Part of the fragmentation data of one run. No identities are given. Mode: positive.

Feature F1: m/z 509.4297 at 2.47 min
mz: 154.0785 356.2418 478.3464
I: 257 999 268

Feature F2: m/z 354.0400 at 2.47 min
mz: 115.0322 116.0356 117.0280 141.0116 142.0153 143.0074 354.0373
I: 999 104 764 389 42 293 277

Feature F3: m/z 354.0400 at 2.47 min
mz: 97.0814 103.0214 114.9706 116.0070 116.9246 140.8893 142.9390 183.9678 186.0634 235.0326 309.0551 310.0414 335.2074 336.1649 337.2513
I: 44 58 999 231 873 249 343 48 50 150 85 97 53 44 116

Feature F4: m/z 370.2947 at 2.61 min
mz: 79.0672 81.0982 98.0698 123.0224 134.9873 154.1300 199.1507 217.2286 243.2698 254.1014 288.0414 311.2344 338.1571 339.1840 342.1758 353.0503
I: 41 98 107 999 41 340 260 82 57 71 72 41 76 71 47 87

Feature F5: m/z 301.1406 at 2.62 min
mz: 136.9401 137.0377 144.9275 219.0957 237.0502 241.0967 245.0790 255.1123 269.1382 283.1073 301.1435
I: 23 15 6 7 5 12 16 106 9 19 999

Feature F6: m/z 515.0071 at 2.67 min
mz: 104.9920 186.9951 268.9982
I: 314 999 510

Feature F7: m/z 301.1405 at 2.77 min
mz: 128.9533 136.9400 245.0786 255.1128 256.1153 269.1348 272.1466 283.1094 284.1125 301.1439
I: 10 76 17 60 9 11 7 10 6 999

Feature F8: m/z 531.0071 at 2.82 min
mz: 284.8661 366.9630 378.1743 432.9366 448.8465 472.9396 486.9202
I: 49 342 289 147 999 381 449

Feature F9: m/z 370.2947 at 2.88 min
mz: 81.1101 95.0373 98.0221 123.0000 154.0547 199.0397 216.9465 288.1096 339.1724
I: 138 55 122 999 327 322 107 45 72

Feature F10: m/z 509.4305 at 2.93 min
mz: 154.0575 356.2434 357.3063 478.4242
I: 276 999 51 259

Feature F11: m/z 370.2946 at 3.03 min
mz: 81.0915 95.1214 98.0567 123.0213 154.1012 199.1189 217.2505 339.3676
I: 125 40 138 999 412 382 89 71

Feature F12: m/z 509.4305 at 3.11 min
mz: 154.0964 356.2960 357.3231 478.3743
I: 268 999 45 281

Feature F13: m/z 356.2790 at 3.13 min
mz: 123.0162 140.0569 153.0012 154.1865 159.0530 177.1825 185.1330 197.1234 199.0925 217.1405 227.1119 243.1539 264.1908 270.9059 296.2111 313.1137 338.2224 339.3134
I: 999 725 66 213 57 60 132 42 112 67 45 41 44 49 89 58 238 233

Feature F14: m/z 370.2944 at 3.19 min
mz: 95.0187 98.1258 123.0544 154.1688 199.2063 217.1507 339.2008
I: 48 106 999 383 220 72 54

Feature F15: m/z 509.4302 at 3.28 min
mz: 154.0803 356.3181 357.2861 478.3937 491.2571
I: 329 999 50 305 67

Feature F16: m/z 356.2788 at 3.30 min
mz: 81.0355 123.0110 140.1268 154.1131 184.7839 199.1320 220.8385 238.1079 286.3097 297.0127 321.2198 325.2523 338.3473 339.2994
I: 47 999 619 209 100 93 42 47 239 63 78 42 170 169

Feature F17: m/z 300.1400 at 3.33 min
mz: 86.0560 123.0565 256.1239 282.2568 283.1107
I: 499 138 60 87 999

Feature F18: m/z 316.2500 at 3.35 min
mz: 85.0028 155.0547 257.1425
I: 351 109 999

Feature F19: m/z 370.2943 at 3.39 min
mz: 81.0705 95.0696 98.0731 123.0220 154.0784 199.0517 217.2682 339.2884 352.4009 353.1465
I: 137 48 55 999 416 307 56 147 52 62

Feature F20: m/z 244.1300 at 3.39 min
mz: 170.0544 188.0649 244.1276
I: 999 491 390

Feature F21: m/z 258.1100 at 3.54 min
mz: 168.0387 169.0228 185.0559 186.0492 240.0959
I: 227 104 41 931 999

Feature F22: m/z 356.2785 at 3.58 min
mz: 81.0973 94.9909 120.9835 123.0635 140.0416 154.1054 199.1200 217.1694 268.2393 274.0627 299.0787 325.2482 338.1891
I: 120 66 56 999 667 386 159 43 45 47 74 89 99

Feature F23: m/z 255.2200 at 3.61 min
mz: 98.0960 123.1167 124.1195 154.1585 255.2189
I: 9 91 5 7 999

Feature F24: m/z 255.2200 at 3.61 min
mz: 72.0729 123.1013 184.0716 237.1964 238.2287
I: 999 481 118 165 49

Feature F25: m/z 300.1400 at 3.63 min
mz: 100.0062 242.0847 242.9828 273.8661 283.0895
I: 44 104 75 52 999

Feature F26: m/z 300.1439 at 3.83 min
mz: 166.0798 215.2419 254.0848 268.1190 282.2578 283.0910
I: 48 89 60 90 168 999

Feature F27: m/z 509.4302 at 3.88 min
mz: 154.0744 356.2855 357.2704 478.3993 491.3190
I: 327 999 54 294 100

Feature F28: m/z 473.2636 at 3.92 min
mz: 237.1340 347.2110 357.1357 363.1576 375.0264 377.3130 391.1943 403.3472 408.9537 413.1245 415.1514 419.3082 427.3702 429.3477 436.2147 437.2016 454.4331 455.2443
I: 60 55 50 47 58 142 79 52 70 167 198 93 133 116 53 802 135 999

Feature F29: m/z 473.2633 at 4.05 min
mz: 203.0855 251.3045 287.9284 293.0231 333.2337 345.2003 357.4337 358.8456 390.8235 409.3089 413.0498 413.8058 415.1490 426.4215 427.4780 429.1754 437.3628 455.2881
I: 66 75 78 63 66 99 107 302 66 72 107 69 190 59 160 63 533 999

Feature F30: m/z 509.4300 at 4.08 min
mz: 154.0585 356.2307 357.2188 478.4027 491.3448
I: 324 999 51 330 56

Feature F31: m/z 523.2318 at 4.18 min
mz: 91.9548 101.9324 168.1394 179.7951 300.8817 350.0861 375.8529 388.2299 416.0267 433.1537 443.0934 465.1772 504.5016
I: 390 379 621 323 357 333 390 387 353 923 383 999 613

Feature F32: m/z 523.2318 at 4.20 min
mz: 370.2213 463.1452 465.1544 479.0637 504.3639 505.2855
I: 73 73 999 64 219 254

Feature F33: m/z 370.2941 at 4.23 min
mz: 98.1311 123.0271 154.0775 189.0729 199.1114 217.2481 339.2605
I: 89 999 347 61 332 63 79

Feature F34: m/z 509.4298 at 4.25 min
mz: 154.0961 356.2573 478.3524 491.2610
I: 239 999 287 90

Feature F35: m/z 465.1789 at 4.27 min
mz: 331.0891 387.1471 409.0836 433.0942 447.2948
I: 51 619 414 999 56

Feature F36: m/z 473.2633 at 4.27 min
mz: 102.0909 103.0932 104.9816 123.1166 192.0392 214.8406 231.2124 253.1206 348.9250 357.1470 361.1801 372.2206 377.2684 409.1773 427.3506 437.3414 455.3534 468.3173
I: 573 233 217 311 231 214 324 207 231 781 222 466 266 382 257 736 999 238

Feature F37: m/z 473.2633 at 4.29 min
mz: 307.1912 329.2583 332.0520 343.3251 365.3456 372.3267 375.3375 377.2648 412.9981 414.0395 415.1592 419.2951 427.4193 429.2694 437.2444 454.5449 455.3567 456.3030
I: 56 41 59 74 63 49 61 88 148 76 209 104 66 74 562 76 999 61

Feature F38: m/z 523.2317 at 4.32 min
mz: 168.1251 355.1573 465.0833 478.8070 504.4780 505.2909
I: 40 46 999 42 86 191

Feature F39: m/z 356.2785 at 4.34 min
mz: 84.9698 123.0572 140.0888 154.1420 177.1387 297.1813 339.3450
I: 266 291 280 73 70 999 49

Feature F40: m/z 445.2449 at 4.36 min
mz: 125.8795 129.0177 140.8234 160.0375 171.2233 197.0835 276.3160 282.9971 300.1478 315.2259 350.8278 385.3097 399.3230 409.3075 427.3202 428.3357
I: 87 105 107 113 131 115 121 104 144 160 101 200 148 273 999 114

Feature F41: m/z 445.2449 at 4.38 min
mz: 149.1126 197.1042 202.9733 299.2788 313.2039 319.2412 329.3836 347.2565 363.0352 385.1925 387.1244 391.3279 399.2722 401.3171 409.1398 427.2631 429.1212 436.7429
I: 51 49 83 81 86 44 48 62 51 184 122 94 167 103 308 999 182 66

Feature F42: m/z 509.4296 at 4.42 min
mz: 154.0284 356.2110 478.3036 491.2198
I: 240 999 289 71

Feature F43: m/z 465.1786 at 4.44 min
mz: 331.1044 387.1131 409.0575 433.0937 447.2976
I: 52 678 222 999 56

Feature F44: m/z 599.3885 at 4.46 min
mz: 159.1406 166.0874 184.1259 202.0116 216.1096 242.1033 298.1918 302.2106 385.2421 416.2850 459.2618 467.3513 499.2978
I: 57 54 658 63 757 40 999 264 264 54 120 372 953

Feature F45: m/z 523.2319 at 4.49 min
mz: 348.2557 355.2002 385.3045 462.9793 464.0460 465.1145 479.3649 485.0340 491.3582 504.6044 505.3568
I: 77 105 40 63 40 999 46 90 54 231 290

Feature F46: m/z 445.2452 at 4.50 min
mz: 231.1846 253.1821 313.1738 333.1231 341.1555 343.1017 361.2849 362.9516 373.1781 385.2205 386.8811 401.3829 409.2619 417.1399 426.3609 427.2954 428.1081 429.0885
I: 52 45 43 42 89 44 60 98 41 144 76 54 188 52 62 999 42 136

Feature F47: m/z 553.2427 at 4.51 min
mz: 465.1017 494.2914 495.1257 534.6600 535.3967
I: 79 46 999 59 87

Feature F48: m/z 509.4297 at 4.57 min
mz: 154.1047 356.2890 478.4336 491.3307
I: 295 999 312 97

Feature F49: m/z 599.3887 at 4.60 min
mz: 166.0821 184.0994 216.0448 298.1561 299.1225 302.1852 385.2959 459.1416 467.2665 499.2401 581.4504 582.4048
I: 50 621 135 999 52 74 294 42 86 301 43 47

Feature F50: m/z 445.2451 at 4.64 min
mz: 269.3189 325.1550 331.0973 341.0466 362.8802 385.2151 387.3797 391.4081 399.3202 409.2596 426.2803 427.2235 428.8533
I: 79 84 90 76 73 56 70 41 158 360 130 999 73

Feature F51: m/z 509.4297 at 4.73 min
mz: 154.0205 356.1931 453.1064 478.2768 491.2563
I: 262 999 89 284 130

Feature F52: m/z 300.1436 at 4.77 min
mz: 90.1062 97.1083 115.9334 168.1564 173.1894 177.1586 180.1461 200.0441 214.9535 238.2368 242.2019 243.1294 244.1725 257.0969 268.1520 282.2413 283.1613
I: 135 118 204 360 141 74 91 434 102 84 263 67 224 52 73 999 569

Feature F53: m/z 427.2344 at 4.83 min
mz: 185.1045 250.2776 269.1225 275.1987 278.8284 287.1720 326.1834 333.9379 345.1328 367.0954 369.1261 371.3638 383.2774 391.2413 393.3807 399.4018 409.1698 410.2737
I: 50 116 318 95 52 194 87 75 143 62 275 50 174 273 63 101 999 606

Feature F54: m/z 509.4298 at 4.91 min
mz: 154.0925 356.2328 478.3378 491.3322
I: 274 999 282 91

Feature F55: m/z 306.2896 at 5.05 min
mz: 107.0885 108.0253 110.0873 125.1106 148.0198 151.0797 218.1317 220.1996 221.2573 238.0903 246.1667 247.0103 248.2441 264.2674 265.2207 274.1524 288.2521 289.2408
I: 157 305 136 692 227 198 403 109 322 505 386 397 322 224 436 196 555 999

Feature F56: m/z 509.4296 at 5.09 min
mz: 154.0393 356.1868 453.1680 478.3195 491.2047
I: 292 999 42 266 98

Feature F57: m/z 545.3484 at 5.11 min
mz: 375.1805 377.1955 485.2737 487.2824 501.2946 509.3815 527.2155
I: 66 69 74 69 45 999 203

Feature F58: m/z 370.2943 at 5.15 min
mz: 85.0521 98.0381 123.0508 154.1421 199.1767 209.1652 217.1208 311.2742 339.2935
I: 85 86 999 359 314 80 104 343 91

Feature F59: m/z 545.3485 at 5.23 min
mz: 341.3445 377.2670 487.0586 509.3327 527.4370
I: 41 54 161 999 262

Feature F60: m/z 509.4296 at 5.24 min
mz: 154.0371 356.2531 453.1594 454.2880 478.4330 491.3197
I: 237 999 122 45 273 78

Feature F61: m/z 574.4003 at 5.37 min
mz: 106.9578 114.9393 152.9219 184.0982 249.7169 274.1074 297.1005 297.1123 375.1735 431.2354 480.2578 488.1502 559.3907
I: 144 160 177 165 142 161 127 130 999 692 131 144 144

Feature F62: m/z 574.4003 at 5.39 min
mz: 132.9436 431.2710 455.2607 459.0987 471.0491 480.9933 487.2557 489.0872 493.2072 513.8038 515.0472 516.2714 517.2789 519.2939 538.3187 555.4850 556.4301 557.3511
I: 90 136 83 157 98 77 672 70 81 130 201 82 211 74 90 313 486 999

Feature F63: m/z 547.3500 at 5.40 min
mz: 133.0854 143.9344 151.1565 262.2544 262.9966 296.0426 438.2021 501.1238 528.5083
I: 951 504 551 668 511 468 591 600 999

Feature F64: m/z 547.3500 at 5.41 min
mz: 323.1052 351.8792 353.3376 375.1363 449.1777 455.2417 457.4550 485.2444 487.1304 488.3979 489.0557 503.2812 509.3992 511.4560 528.3513 529.4692 530.3495 539.0196
I: 264 124 110 86 86 107 95 80 444 149 77 140 828 307 273 999 910 85

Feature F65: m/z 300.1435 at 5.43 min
mz: 116.0062 152.0189 168.0545 169.1342 187.0089 200.2339 202.2095 226.2397 241.1811 242.0987 244.1735 257.2481 258.2978 259.0146 270.0836 272.2811 282.2984 283.2144
I: 90 150 69 113 73 277 61 138 315 144 232 153 71 67 217 139 397 999

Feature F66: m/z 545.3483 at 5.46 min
mz: 317.2726 458.3850 460.3743 487.3528 509.4086 527.2745 528.0425
I: 48 82 181 135 999 450 57

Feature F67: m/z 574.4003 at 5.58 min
mz: 103.9706 124.8376 196.9337 304.7320 375.1717 377.1974 409.7513 431.2342 487.2971 501.8735 512.5668 553.4055
I: 104 105 108 96 999 347 106 996 287 112 101 95

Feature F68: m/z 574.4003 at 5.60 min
mz: 377.1377 399.3431 431.0737 485.6818 487.2456 489.8105 514.2776 515.3004 516.2414 517.2482 529.6851 530.7337 537.4521 539.4103 541.5651 555.3633 556.2830 557.4490
I: 85 70 189 71 999 79 162 151 76 155 69 74 97 70 66 342 582 385

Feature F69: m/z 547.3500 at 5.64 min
mz: 133.0861 134.0890 194.0066 281.1315 300.8972 371.1610 455.1795 528.5082
I: 999 611 495 438 464 661 603 609

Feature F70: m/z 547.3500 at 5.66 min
mz: 279.2005 317.1080 399.3126 405.2531 431.2576 465.2515 487.2715 488.0705 491.0720 502.9810 504.0676 509.3370 511.2445 512.4254 528.5058 529.3113 530.4431 538.6402
I: 57 75 54 148 58 226 435 254 68 59 63 595 420 79 482 975 999 319

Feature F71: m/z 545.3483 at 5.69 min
mz: 293.3112 377.2092 415.2629 509.3931 513.4359 527.5201 545.3521
I: 85 82 47 999 101 77 317

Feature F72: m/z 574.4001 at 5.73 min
mz: 180.1272 375.1706 377.1968 413.0488 431.2316 451.8145 487.2938
I: 79 999 252 79 588 97 177

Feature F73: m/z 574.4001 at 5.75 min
mz: 377.1438 431.2383 443.5109 487.1818 493.0787 516.5664 537.5359 555.3302 556.4401 557.4338
I: 149 192 45 999 50 85 51 185 317 275

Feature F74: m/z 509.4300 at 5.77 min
mz: 123.1038 154.0946 339.2798 356.2368 453.1660 454.2330 478.3619 491.3991
I: 46 286 103 999 604 149 298 89

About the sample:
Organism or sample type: Homo sapiens
MS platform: LTQ Velos ETD
Method: LC-MS/MS lipidomics, positive mode
Material: blood plasma
Clinical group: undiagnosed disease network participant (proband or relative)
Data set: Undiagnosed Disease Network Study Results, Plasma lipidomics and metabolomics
